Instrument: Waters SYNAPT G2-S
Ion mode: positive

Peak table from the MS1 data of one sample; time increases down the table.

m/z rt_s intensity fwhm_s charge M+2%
961.708 617 6.4e3 15 - -
722.621 617 6.2e3 11 - -
766.643 617 5.4e3 9 - -
465.462 617 4.4e3 5 - -
505.492 618 6.9e3 8 - -
411.344 618 6.8e3 12 - -
964.783 618 6.7e3 6 - -
494.561 618 6.5e3 10 - -
829.625 618 6.2e3 5 - -
754.645 618 5.3e3 5 - -
800.661 618 4.9e3 5 - -
855.637 618 4.8e3 9 - -
833.646 618 4.7e3 8 - -
632.627 618 4.0e3 7 - -
519.508 619 6.4e3 7 - -
593.591 619 6.3e3 21 - -
832.634 619 4.8e3 20 - -
883.666 619 4.7e3 12 - -
531.508 619 4.6e3 7 - -
915.662 619 3.3e3 8 - -
775.623 620 6.0e3 7 - -
676.654 620 5.9e3 18 - -
763.652 620 5.5e3 9 - -
661.607 620 4.8e3 8 - -
621.575 620 4.5e3 7 - -
399.322 620 4.0e3 61 - -
797.595 622 5.2e3 6 - -
927.180 623 6.8e3 9 1 83
762.653 623 6.5e3 8 - -
824.722 623 6.2e3 8 - -
559.539 623 6.1e3 9 - -
453.390 623 5.3e3 9 - -
255.230 624 6.2e3 25 - -
885.681 624 5.6e3 7 - -
414.427 624 5.1e3 35 - -
353.338 624 4.8e3 5 - -
505.420 624 4.7e3 5 - -
802.688 624 4.6e3 29 - -
237.220 624 4.1e3 13 - -
850.733 624 4.1e3 4 - -
863.629 625 6.8e3 13 - -
838.732 625 6.2e3 6 - -
427.302 625 6.0e3 83 - -
849.616 625 5.8e3 7 - -
678.638 625 5.6e3 16 - -
871.667 625 5.3e3 10 - -
589.477 626 6.2e3 14 - -
864.751 626 5.8e3 6 - -
1001.198 626 5.5e3 10 1 94
837.625 626 5.0e3 8 - -
704.684 626 4.8e3 16 - -
455.333 627 6.5e3 52 - -
913.719 627 5.6e3 8 - -
624.623 627 5.4e3 15 - -
587.570 627 4.8e3 8 - -
545.451 627 4.3e3 8 - -
439.339 627 4.2e3 25 - -
700.564 627 4.1e3 27 - -
696.685 627 4.1e3 14 - -
670.554 627 3.9e3 40 - -
411.306 627 3.6e3 9 - -
905.682 628 6.5e3 19 1 -
593.508 628 6.2e3 18 - -
575.571 628 5.2e3 8 - -
574.486 628 5.2e3 12 - -
381.369 628 4.6e3 8 - -
866.769 629 6.0e3 12 - -
879.734 629 5.3e3 21 - -
883.764 629 4.8e3 27 - -
395.385 629 4.3e3 17 - -
1075.218 629 4.2e3 11 1 -
852.751 629 4.2e3 10 - -
714.581 629 4.1e3 46 - -
879.674 630 6.9e3 17 - -
811.672 630 5.9e3 15 - -
911.697 630 4.7e3 11 - -
589.586 631 6.4e3 13 - -
724.710 631 6.3e3 17 - -
890.791 631 5.7e3 7 - -
787.670 631 5.3e3 14 - -
691.654 632 5.7e3 13 - -
1077.216 632 4.9e3 9 - -
409.400 632 4.5e3 11 - -
692.654 632 4.5e3 26 - -
910.774 632 3.9e3 6 - -
825.687 634 6.6e3 16 - -
839.703 634 6.0e3 15 - -
925.777 634 5.0e3 10 - -
314.275 634 4.3e3 31 - -
913.788 635 6.1e3 8 - -
882.756 635 5.0e3 19 - -
915.730 635 4.7e3 6 - -
587.499 635 4.2e3 11 - -
857.749 635 4.0e3 25 - -
752.741 635 3.8e3 19 - -
686.548 635 3.3e3 32 - -
956.853 636 5.2e3 26 - -
985.773 636 4.5e3 7 1 -
801.685 637 6.3e3 19 - -
577.586 637 6.1e3 15 - -
907.705 637 5.5e3 16 - -
578.656 637 3.9e3 11 - -
339.343 637 3.7e3 69 - -
410.399 637 3.5e3 8 - -
1150.236 637 3.0e3 6 1 -
927.802 638 6.9e3 11 - -
885.764 638 5.9e3 10 - -
841.719 638 5.4e3 22 - -
728.590 638 3.7e3 33 - -
866.787 639 6.0e3 9 - -
721.491 639 5.6e3 7 - -
914.807 639 5.4e3 22 - -
815.702 639 5.4e3 23 - -
854.719 639 4.2e3 10 - -
936.740 639 3.4e3 25 - -
855.735 640 6.7e3 35 1 -
722.502 641 4.9e3 20 - -
617.546 641 3.8e3 16 - -
663.455 641 3.8e3 9 - -
827.772 641 3.8e3 12 - -
992.877 641 3.7e3 9 - -
853.718 642 5.7e3 23 - -
591.602 642 5.5e3 18 - -
581.535 642 4.2e3 31 - -
359.368 642 2.6e3 7 - -
928.821 643 6.4e3 20 1 -
868.688 643 4.7e3 7 - -
915.816 643 4.4e3 11 - -
726.616 643 3.4e3 10 - -
681.489 643 3.4e3 9 - -
164.128 643 3.1e3 60 - -
805.708 643 3.0e3 4 - -
829.718 644 6.0e3 22 - -
900.723 644 4.6e3 12 - -
917.826 645 4.8e3 27 - -
983.240 645 4.2e3 11 - -
999.680 645 2.9e3 27 - -
754.209 646 6.9e3 29 - -
908.778 646 3.7e3 10 - -
789.609 646 3.6e3 12 - -
912.793 646 3.3e3 11 - -
605.615 646 3.1e3 14 - -
843.730 647 3.5e3 14 - -
344.313 647 2.7e3 49 - -
619.560 648 4.8e3 32 - -
735.508 648 3.2e3 22 - -
372.345 648 2.4e3 9 - -
565.555 650 3.2e3 17 - -
954.832 650 3.1e3 6 - -
912.734 651 5.8e3 24 - -
819.717 651 5.1e3 15 - -
594.548 651 4.7e3 39 - -
937.748 651 4.3e3 23 1 -
909.780 651 3.2e3 10 - -
332.304 652 3.9e3 29 - -
631.556 652 3.6e3 21 - -
485.354 652 3.0e3 14 - -
919.843 653 6.5e3 27 - -
633.575 653 5.0e3 39 - -
839.648 653 3.0e3 6 - -
563.536 653 2.9e3 12 - -
612.552 653 2.8e3 18 - -
1013.660 654 4.2e3 43 - -
964.770 654 2.4e3 14 - -
754.219 655 5.6e3 6 - -
700.560 655 3.4e3 26 - -
608.563 656 5.3e3 49 - -
409.278 656 3.5e3 61 - -
912.749 657 5.4e3 24 - -
944.855 657 4.1e3 37 1 -
936.556 657 2.7e3 9 - -
947.869 657 2.6e3 7 - -
935.872 658 6.7e3 20 - -
888.735 658 5.6e3 29 - -
875.723 658 4.8e3 27 - -
343.309 658 4.1e3 40 - -
745.538 658 2.9e3 22 - -
622.577 658 2.6e3 14 - -
369.382 658 2.5e3 35 - -
955.793 659 4.6e3 15 - -
790.630 659 3.6e3 24 - -
853.160 659 3.3e3 7 - -
591.567 659 2.4e3 14 - -
568.470 659 2.4e3 7 - -
954.789 660 3.6e3 29 - -
780.253 660 3.2e3 8 - -
637.461 660 3.2e3 9 - -
896.757 660 2.6e3 6 - -
634.578 660 2.6e3 11 - -
959.871 661 5.2e3 31 - -
647.591 661 3.9e3 32 - -
892.533 661 2.6e3 15 - -
761.561 661 2.6e3 8 - -
914.755 662 5.6e3 34 - -
939.766 662 5.2e3 23 1 -
661.607 662 4.8e3 52 1 -
650.608 662 3.2e3 19 - -
848.506 662 3.2e3 6 - -
903.756 662 2.9e3 19 - -
761.588 662 2.8e3 11 - -
282.277 662 2.7e3 17 - -
780.243 662 2.4e3 8 - -
372.344 663 2.9e3 59 - -
905.684 663 2.5e3 7 - -
621.576 664 5.1e3 46 - -
887.746 664 4.2e3 10 1 -
967.799 664 4.1e3 43 - -
636.593 664 3.9e3 41 - -
965.784 664 2.9e3 12 - -
311.256 664 2.2e3 7 - -
916.771 665 3.8e3 33 - -
839.645 665 3.7e3 24 - -
854.163 665 2.5e3 15 - -
946.872 666 6.2e3 43 - -
752.662 666 4.3e3 18 - -
929.710 666 2.9e3 14 - -
937.744 666 2.3e3 8 - -
818.719 667 4.1e3 17 - -
703.501 667 3.6e3 12 - -
689.194 667 3.2e3 58 - -
923.417 667 2.2e3 9 - -
463.262 667 2.2e3 7 - -
953.783 668 5.4e3 35 - -
539.159 668 3.7e3 61 - -
853.662 668 2.9e3 15 - -
460.475 668 2.8e3 26 - -
416.370 668 2.8e3 22 - -
731.523 668 2.5e3 10 - -
902.752 670 5.8e3 15 - -
903.816 670 3.9e3 26 - -
884.724 670 2.7e3 8 - -
734.535 670 2.7e3 10 - -
577.365 670 2.5e3 11 - -
858.747 670 2.4e3 13 - -
900.745 671 6.4e3 14 - -
922.869 671 5.7e3 44 - -
675.623 671 3.9e3 45 - -
284.293 671 3.4e3 68 - -
325.210 671 2.4e3 9 - -
943.791 672 4.4e3 19 - -
930.779 672 3.4e3 17 - -
799.612 672 3.0e3 45 - -
1014.668 672 2.9e3 28 - -
654.596 672 2.4e3 9 - -
363.307 672 2.2e3 9 - -
902.758 673 5.4e3 15 - -
974.901 673 3.2e3 23 - -
374.325 673 2.8e3 21 - -
961.891 674 4.3e3 57 - -
947.875 674 4.2e3 32 - -
691.486 674 3.9e3 38 - -
670.555 674 2.7e3 7 - -
300.287 674 2.5e3 12 - -
915.766 675 6.6e3 36 - -
928.780 675 4.6e3 17 - -
948.714 675 2.5e3 8 - -
819.718 675 2.5e3 9 - -
533.341 675 2.4e3 13 - -
937.748 675 2.1e3 10 - -
788.612 676 4.3e3 36 - -
721.509 676 3.7e3 6 - -
904.684 676 3.5e3 62 - -
316.283 676 2.5e3 17 - -
445.289 676 2.4e3 8 - -
948.885 677 6.8e3 46 - -
958.876 677 3.7e3 20 - -
504.104 677 3.0e3 38 - -
678.641 677 2.8e3 15 - -
964.710 677 2.5e3 14 - -
968.804 677 2.5e3 22 - -
1098.231 678 3.7e3 55 - -
817.632 678 2.9e3 9 - -
698.587 678 2.7e3 13 - -
282.050 678 2.5e3 56 - -
863.782 679 3.4e3 36 - -
714.581 679 3.1e3 10 - -
985.265 679 2.3e3 11 - -
909.857 680 4.4e3 44 - -
489.314 680 2.7e3 28 - -
707.484 680 2.7e3 10 - -
521.307 680 2.3e3 15 - -
401.263 680 2.3e3 35 - -
677.461 681 3.6e3 34 - -
788.888 681 3.1e3 40 - -
689.638 681 2.9e3 29 - -
430.087 681 2.0e3 9 - -
859.693 682 4.7e3 18 - -
703.493 682 3.2e3 7 - -
684.563 682 3.0e3 8 - -
944.803 682 2.8e3 17 - -
790.636 682 2.6e3 17 - -
962.903 683 5.7e3 29 1 -
733.520 683 3.4e3 23 - -
747.534 683 2.9e3 12 - -
924.741 683 2.7e3 19 - -
325.211 683 2.3e3 13 - -
355.283 683 2.2e3 6 - -
1055.297 684 6.7e3 5 - -
760.461 684 2.1e3 8 - -
1119.330 685 4.7e3 75 - -
681.489 685 3.7e3 46 - -
691.484 685 3.5e3 10 - -
650.610 685 3.4e3 20 - -
761.564 685 2.7e3 10 - -
691.653 685 2.6e3 15 - -
467.406 685 2.5e3 19 - -
983.250 686 4.1e3 10 - -
928.772 686 3.5e3 20 - -
615.449 686 3.4e3 39 - -
860.665 686 3.3e3 12 - -
616.457 686 2.8e3 10 - -
700.563 687 2.8e3 10 - -
605.538 687 2.6e3 9 - -
950.900 687 2.5e3 36 - -
752.675 687 2.5e3 15 - -
589.404 687 2.5e3 8 - -
371.226 687 2.1e3 5 - -
678.640 687 2.0e3 8 - -
585.284 688 2.3e3 20 - -
300.289 688 2.2e3 8 - -
948.716 688 2.1e3 13 - -
656.527 688 1.9e3 8 - -
802.634 690 3.4e3 28 - -
754.204 690 3.3e3 16 - -
717.507 690 2.6e3 17 - -
985.703 690 2.5e3 29 - -
976.917 690 2.2e3 21 - -
259.281 690 2.0e3 21 - -
982.821 691 2.8e3 27 - -
374.326 691 2.4e3 18 - -
684.571 691 2.3e3 12 - -
937.889 693 2.7e3 17 - -
485.354 693 2.6e3 13 - -
332.580 693 2.3e3 10 - -
654.597 693 2.2e3 19 - -
659.978 693 2.0e3 22 - -
780.249 694 4.4e3 35 - -
1061.273 694 2.4e3 10 - -
693.455 694 2.4e3 25 - -
363.308 694 2.4e3 16 - -
790.589 694 2.3e3 9 - -
881.589 694 2.2e3 13 - -
900.736 694 2.0e3 10 - -
556.440 694 1.8e3 6 - -
767.266 695 4.6e3 65 - -
722.509 695 3.3e3 8 - -
971.826 695 3.2e3 33 - -
964.711 695 3.0e3 17 - -
974.903 695 2.4e3 11 - -
793.534 695 2.3e3 22 - -
997.842 695 2.3e3 18 - -
799.615 695 2.2e3 9 - -
806.721 696 4.5e3 10 - -
886.723 696 2.8e3 11 - -
837.229 696 2.6e3 44 - -
745.533 696 2.4e3 9 - -
332.516 696 2.3e3 15 - -
896.711 696 2.2e3 14 - -
341.395 696 1.7e3 5 - -
899.728 697 3.9e3 16 - -
749.525 697 3.0e3 16 - -
858.683 697 2.9e3 8 - -
405.221 697 2.2e3 19 - -
957.487 697 1.8e3 6 - -
984.254 698 2.7e3 11 - -
943.692 698 2.3e3 9 - -
678.640 698 2.0e3 5 - -
703.501 699 3.1e3 17 - -
860.764 699 2.1e3 10 - -
760.571 699 1.9e3 9 - -
983.828 700 4.4e3 35 - -
803.631 700 3.7e3 6 - -
849.756 700 2.4e3 10 - -
744.445 700 2.3e3 14 - -
720.520 700 2.1e3 15 - -
1002.197 700 2.1e3 10 - -
832.501 700 1.8e3 8 - -
682.628 701 1.8e3 5 - -
925.610 702 1.8e3 10 - -
708.124 702 1.8e3 13 - -
803.657 703 3.4e3 6 - -
425.321 703 2.6e3 9 - -
1099.230 703 1.8e3 6 - -
859.710 704 3.8e3 4 - -
731.523 704 2.2e3 6 - -
674.503 704 1.9e3 9 - -
677.445 704 1.7e3 5 - -
634.446 706 2.4e3 9 - -
556.436 706 2.1e3 7 - -
957.804 707 3.1e3 8 - -
605.397 707 1.8e3 9 - -
332.655 708 2.3e3 10 - -
371.225 708 2.1e3 18 - -
937.562 708 1.6e3 16 - -
533.339 709 2.5e3 32 - -
589.404 709 2.0e3 18 - -
666.634 709 2.0e3 7 - -
157.170 709 1.7e3 7 - -
705.503 710 3.7e3 9 - -
721.478 710 2.0e3 9 - -
900.744 711 1.9e3 16 - -
753.467 712 2.3e3 5 - -
837.564 712 2.2e3 8 - -
824.768 713 3.2e3 8 - -
695.428 713 2.0e3 11 - -
261.129 715 2.0e3 16 - -
